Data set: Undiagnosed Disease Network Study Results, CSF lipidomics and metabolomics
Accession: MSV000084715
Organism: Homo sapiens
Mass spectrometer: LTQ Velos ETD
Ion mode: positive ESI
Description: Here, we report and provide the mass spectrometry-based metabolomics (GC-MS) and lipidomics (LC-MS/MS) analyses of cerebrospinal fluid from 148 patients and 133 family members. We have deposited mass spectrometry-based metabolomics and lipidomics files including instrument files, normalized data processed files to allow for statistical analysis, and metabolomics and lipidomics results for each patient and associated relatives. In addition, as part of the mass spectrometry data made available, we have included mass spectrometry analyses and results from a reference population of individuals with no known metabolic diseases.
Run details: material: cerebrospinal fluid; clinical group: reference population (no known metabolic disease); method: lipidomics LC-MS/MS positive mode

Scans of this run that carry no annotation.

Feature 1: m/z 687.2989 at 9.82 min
{"peak_mz": [147.1175, 189.0319, 189.1647, 198.9931, 239.0478, 245.0949, 275.0246, 331.0874, 332.0909, 387.1506, 388.1541, 519.1124, 520.1147, 575.1752, 576.1786, 631.2379, 632.2427, 687.3011],
 "int": [21, 11, 13, 221, 27, 18, 19, 256, 15, 708, 57, 153, 14, 809, 92, 1000, 141, 228]}

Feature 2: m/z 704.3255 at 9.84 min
{"peak_mz": [102.0678, 104.1072, 124.0808, 133.0864, 177.1126, 184.0743, 200.9904, 389.1484, 390.1520, 563.1575, 564.1600, 591.1845, 592.1869, 592.2498, 619.2168, 620.2222, 647.2537, 648.2530],
 "int": [224, 115, 112, 1000, 319, 180, 89, 191, 133, 253, 214, 116, 98, 151, 145, 196, 183, 353]}

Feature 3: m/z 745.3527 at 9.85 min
{"peak_mz": [687.2761, 688.2643, 689.0908, 728.5474, 729.5409],
 "int": [1000, 385, 13, 158, 41]}

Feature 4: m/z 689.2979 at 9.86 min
{"peak_mz": [198.9933, 200.9902, 331.0880, 332.0914, 333.0854, 387.1515, 388.1547, 389.1485, 520.1167, 521.1107, 575.1769, 576.1796, 577.1733, 578.1767, 632.2427, 633.2365, 634.2407, 689.3006],
 "int": [168, 231, 121, 108, 257, 249, 330, 706, 85, 163, 131, 439, 800, 132, 584, 1000, 181, 228]}

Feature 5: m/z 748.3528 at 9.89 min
{"peak_mz": [133.0866, 163.9321, 198.8779, 235.0541, 247.9212, 389.1454, 429.9236, 577.1744, 578.1833, 618.9319, 632.2376, 633.2357, 634.2416, 689.3000, 690.3026, 703.8582],
 "int": [342, 54, 79, 57, 65, 300, 70, 331, 99, 61, 204, 1000, 400, 579, 349, 76]}

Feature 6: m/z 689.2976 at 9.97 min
{"peak_mz": [198.9927, 200.9895, 239.0474, 331.0868, 332.0902, 333.0840, 387.1501, 388.1533, 389.1470, 520.1165, 521.1096, 575.1746, 576.1777, 577.1718, 631.2358, 632.2404, 633.2352, 689.2988],
 "int": [72, 152, 26, 56, 52, 196, 114, 157, 571, 34, 134, 59, 207, 759, 31, 277, 1000, 232]}

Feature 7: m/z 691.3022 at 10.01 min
{"peak_mz": [200.9896, 201.9924, 333.0842, 334.0876, 335.0895, 389.1470, 390.1506, 391.1532, 521.1093, 522.1138, 523.1140, 577.1726, 578.1747, 579.1776, 633.2338, 634.2385, 635.2404, 691.3060],
 "int": [217, 44, 151, 151, 69, 316, 442, 257, 40, 110, 99, 135, 554, 570, 78, 590, 1000, 321]}

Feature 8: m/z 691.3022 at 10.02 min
{"peak_mz": [389.2665, 390.1546, 577.2061, 578.1549, 579.1776, 633.5696, 634.3088, 635.1632, 635.8907],
 "int": [19, 23, 15, 49, 32, 198, 1000, 851, 15]}

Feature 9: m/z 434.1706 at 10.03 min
{"peak_mz": [237.0869, 385.1082, 417.0098],
 "int": [262, 1000, 343]}

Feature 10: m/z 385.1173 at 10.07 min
{"peak_mz": [133.0500, 146.0928, 147.0661, 149.0453, 163.0610, 167.0559, 178.0997, 181.0715, 206.1671, 237.0802, 272.1411, 281.0520, 297.0466, 299.0624, 328.2041, 329.2076, 385.1178],
 "int": [14, 14, 31, 124, 1000, 11, 10, 158, 23, 52, 11, 257, 47, 141, 44, 38, 17]}

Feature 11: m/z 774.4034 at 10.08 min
{"peak_mz": [360.3048, 553.7921, 584.0276, 649.9586, 653.3687, 667.3619, 671.7018, 687.3005, 689.2371, 697.5580, 705.3757, 708.2771, 714.5262, 738.3559, 739.3464, 755.9404, 757.4902, 764.0923],
 "int": [53, 56, 50, 63, 59, 66, 167, 1000, 158, 63, 54, 95, 138, 83, 50, 100, 396, 49]}

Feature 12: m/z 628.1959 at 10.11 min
{"peak_mz": [223.0651, 243.1541, 355.0821, 371.0637, 389.0201, 415.3112, 445.1027, 543.1738, 574.4628, 577.9271, 584.5020, 593.0290, 605.3659, 608.8209, 609.5307, 610.5126, 611.4035, 616.7679],
 "int": [390, 84, 72, 868, 102, 90, 313, 92, 273, 340, 62, 271, 128, 135, 78, 444, 1000, 118]}

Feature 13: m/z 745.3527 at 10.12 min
{"peak_mz": [265.1804, 309.2712, 480.9537, 499.1424, 547.1158, 615.4394, 617.9083, 639.1310, 659.9710, 671.4515, 685.5699, 687.3132, 688.1970, 689.4139, 719.5579, 727.5502, 728.6365, 734.8808],
 "int": [39, 30, 44, 26, 31, 27, 26, 40, 72, 33, 108, 1000, 31, 32, 37, 583, 211, 27]}

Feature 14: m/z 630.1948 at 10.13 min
{"peak_mz": [223.1067, 225.0904, 367.0923, 371.1274, 373.0762, 445.0468, 447.1868, 501.8130, 507.4235, 508.0891, 548.5867, 563.8102, 572.1346, 577.1436, 595.2448, 612.4821, 613.3697, 621.6030],
 "int": [105, 67, 70, 115, 137, 72, 79, 281, 1000, 242, 90, 125, 75, 101, 126, 170, 126, 184]}

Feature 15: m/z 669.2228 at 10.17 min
{"peak_mz": [369.1917, 415.3853, 483.3854, 488.1515, 539.1743, 557.2892, 569.6445, 584.0651, 609.3939, 611.1877, 613.2902, 625.1387, 625.9066, 626.7065, 651.4135, 652.6117, 660.6024, 661.3162],
 "int": [56, 31, 25, 22, 36, 40, 28, 30, 58, 67, 1000, 46, 33, 32, 92, 29, 31, 29]}

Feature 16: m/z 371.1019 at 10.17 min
{"peak_mz": [106.0858, 133.0857, 149.0453, 223.0657, 266.9997, 268.9797, 281.0522, 285.0105, 297.0496, 299.0622, 309.2773, 335.2693, 339.0391, 355.0706],
 "int": [15, 16, 59, 11, 645, 37, 109, 1000, 12, 62, 15, 11, 47, 781]}

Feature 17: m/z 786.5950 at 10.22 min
{"peak_mz": [311.3353, 355.3784, 443.3607, 459.3069, 487.3479, 681.5547, 725.5302, 769.0508, 769.6640],
 "int": [544, 16, 41, 11, 14, 14, 18, 105, 1000]}

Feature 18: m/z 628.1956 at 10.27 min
{"peak_mz": [184.0689, 223.0520, 371.1256, 392.8073, 415.2367, 445.1773, 460.9805, 477.3769, 543.0775, 561.4824, 568.4850, 574.3424, 577.8307, 583.9246, 593.2402, 610.4613, 611.4126, 619.7336],
 "int": [122, 133, 175, 66, 228, 78, 64, 67, 229, 103, 94, 312, 341, 70, 128, 254, 1000, 88]}

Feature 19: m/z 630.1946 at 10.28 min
{"peak_mz": [373.2015, 478.4158, 488.0556, 502.0570, 534.9778, 545.3096, 552.4763, 558.8587, 563.4619, 570.1125, 572.3982, 574.8576, 581.0441, 595.3063, 611.7504, 612.5485, 613.4489, 622.5226],
 "int": [241, 192, 324, 1000, 223, 452, 152, 350, 422, 239, 340, 178, 259, 342, 170, 453, 517, 275]}

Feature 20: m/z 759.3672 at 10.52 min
{"peak_mz": [219.1639, 374.2346, 505.2327, 506.2767, 629.3983, 635.6335, 669.5652, 673.6727, 674.3442, 691.3436, 699.5110, 701.3074, 702.2314, 703.3419, 740.8082, 741.5171, 742.4809, 745.2441],
 "int": [29, 86, 271, 89, 21, 26, 22, 20, 20, 38, 50, 1000, 47, 38, 44, 63, 25, 28]}

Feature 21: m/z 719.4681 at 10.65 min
{"peak_mz": [191.0776, 192.1260, 254.2930, 533.3143, 534.2344, 585.4636, 589.3530, 590.3772, 607.1808, 645.1492, 646.3228, 659.4922, 661.3915, 663.3019, 664.2344, 700.4357, 701.6812, 702.4299],
 "int": [32, 28, 16, 24, 26, 14, 32, 19, 37, 41, 216, 32, 28, 512, 18, 17, 175, 1000]}

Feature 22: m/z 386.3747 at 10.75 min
{"peak_mz": [148.1589, 225.0388, 245.1332, 255.1656, 297.9245, 309.2784, 326.3369, 327.3561, 328.6806, 330.2391, 331.2312, 340.2901, 344.2617, 350.2961, 351.2886, 363.2697, 368.3720, 369.2865],
 "int": [83, 85, 97, 292, 127, 102, 192, 162, 171, 202, 429, 149, 106, 203, 367, 203, 921, 1000]}

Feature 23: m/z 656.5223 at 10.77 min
{"peak_mz": [133.0863, 134.0895, 135.0908, 136.8393, 177.1122, 178.1166, 311.2953, 312.2988, 313.3017, 358.4407, 600.2594],
 "int": [117, 37, 14, 11, 26, 16, 827, 1000, 807, 25, 16]}

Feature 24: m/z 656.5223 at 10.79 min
{"peak_mz": [311.3450, 312.3450, 313.3239, 638.5624, 639.5353],
 "int": [117, 151, 99, 210, 1000]}

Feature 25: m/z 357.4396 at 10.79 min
{"peak_mz": [155.1660, 209.1960, 225.1201, 227.1557, 253.1444, 255.2610, 265.2708, 269.2318, 283.2444, 287.2367, 297.2224, 301.3510, 311.3727, 315.2964, 321.3378, 325.1255, 339.2489, 340.2578],
 "int": [128, 113, 173, 208, 105, 303, 143, 228, 140, 114, 198, 133, 188, 140, 299, 231, 1000, 109]}

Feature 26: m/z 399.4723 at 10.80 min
{"peak_mz": [101.1287, 115.0727, 123.0411, 180.8010, 195.1005, 199.0736, 203.0426, 209.0801, 213.0554, 236.1888, 267.1204, 296.2960, 311.2953, 321.0542, 333.8784, 334.1285, 339.2941, 381.3231],
 "int": [94, 639, 98, 101, 104, 776, 94, 119, 1000, 91, 317, 102, 388, 89, 110, 92, 126, 97]}

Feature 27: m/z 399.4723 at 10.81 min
{"peak_mz": [115.0557, 199.0270, 255.2000, 267.1070, 269.1631, 299.1175, 300.1846, 311.2602, 339.1711, 341.3318, 343.3301, 353.3644, 358.4219, 363.1902, 370.8874, 376.3948, 381.2086, 382.3021],
 "int": [28, 125, 59, 40, 30, 656, 36, 419, 43, 40, 49, 45, 1000, 31, 29, 118, 217, 60]}

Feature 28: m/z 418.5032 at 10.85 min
{"peak_mz": [98.9754, 116.0532, 118.0494, 126.8447, 172.1161, 230.7447, 329.0564, 357.4406, 358.3574, 358.3753, 358.7035, 375.4507, 376.4568, 377.4601],
 "int": [45, 137, 16, 11, 67, 12, 10, 138, 19, 24, 20, 27, 1000, 231]}

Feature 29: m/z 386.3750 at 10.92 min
{"peak_mz": [255.1831, 256.2369, 301.1341, 323.2093, 324.6972, 326.2480, 327.1770, 328.4073, 329.1205, 331.1947, 341.2889, 342.2031, 344.3906, 345.2984, 351.2750, 368.3514, 369.2181, 377.8631],
 "int": [115, 55, 63, 87, 54, 254, 234, 130, 86, 177, 109, 47, 49, 48, 135, 407, 1000, 52]}

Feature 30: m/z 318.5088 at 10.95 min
{"peak_mz": [126.0760, 128.0747, 144.0746, 182.2085, 300.1518],
 "int": [821, 871, 709, 872, 1000]}
